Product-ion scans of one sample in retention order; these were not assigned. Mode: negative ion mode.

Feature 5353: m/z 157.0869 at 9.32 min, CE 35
59.0135; 999

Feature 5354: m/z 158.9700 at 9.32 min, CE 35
59.0135; 999
60.0167; 56
61.0176; 54

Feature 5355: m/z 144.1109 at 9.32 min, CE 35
53.1032; 378
54.2350; 366
56.4683; 460
58.6015; 398
61.9879; 999
64.2277; 467
66.6422; 363
66.6666; 394
92.7205; 367
99.1771; 359
99.9253; 345
111.2452; 413
134.5441; 355
144.1106; 779

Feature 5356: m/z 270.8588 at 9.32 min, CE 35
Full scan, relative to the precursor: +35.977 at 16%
55.7925; 538
59.0135; 817
61.2752; 476
64.1156; 502
66.4231; 484
67.8444; 473
84.4387; 465
85.8583; 452
173.5424; 999
187.9512; 442

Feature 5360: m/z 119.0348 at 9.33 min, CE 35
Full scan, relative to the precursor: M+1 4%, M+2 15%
59.0135; 999

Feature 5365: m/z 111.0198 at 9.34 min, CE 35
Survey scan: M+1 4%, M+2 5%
57.0675; 336
59.9260; 383
111.0193; 999

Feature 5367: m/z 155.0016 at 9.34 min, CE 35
59.0135; 999

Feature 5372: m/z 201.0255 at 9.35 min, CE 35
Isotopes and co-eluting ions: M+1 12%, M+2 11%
59.0135; 999
59.5667; 164
64.7870; 169
70.8447; 174
71.6662; 151
95.8747; 145
105.2666; 154
106.0794; 139

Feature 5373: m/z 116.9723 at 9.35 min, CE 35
58.9039; 613
59.0059; 482
59.0134; 941
99.9252; 999
111.1525; 521

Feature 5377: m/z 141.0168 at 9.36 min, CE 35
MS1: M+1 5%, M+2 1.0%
59.0135; 999

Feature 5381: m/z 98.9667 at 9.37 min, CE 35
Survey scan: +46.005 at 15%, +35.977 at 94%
50.9234; 183
51.9489; 162
59.0135; 423
60.9928; 999
86.0187; 157
90.8787; 148

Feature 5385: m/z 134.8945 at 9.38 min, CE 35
59.0134; 580
72.8750; 263
99.9255; 469
107.0356; 313
134.8941; 999

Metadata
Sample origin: Vibrio cholerae
MS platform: Thermo Fusion Orbitrap
Method: hilic neg
Strain: N16961 background
Material: bacterial cells
Study: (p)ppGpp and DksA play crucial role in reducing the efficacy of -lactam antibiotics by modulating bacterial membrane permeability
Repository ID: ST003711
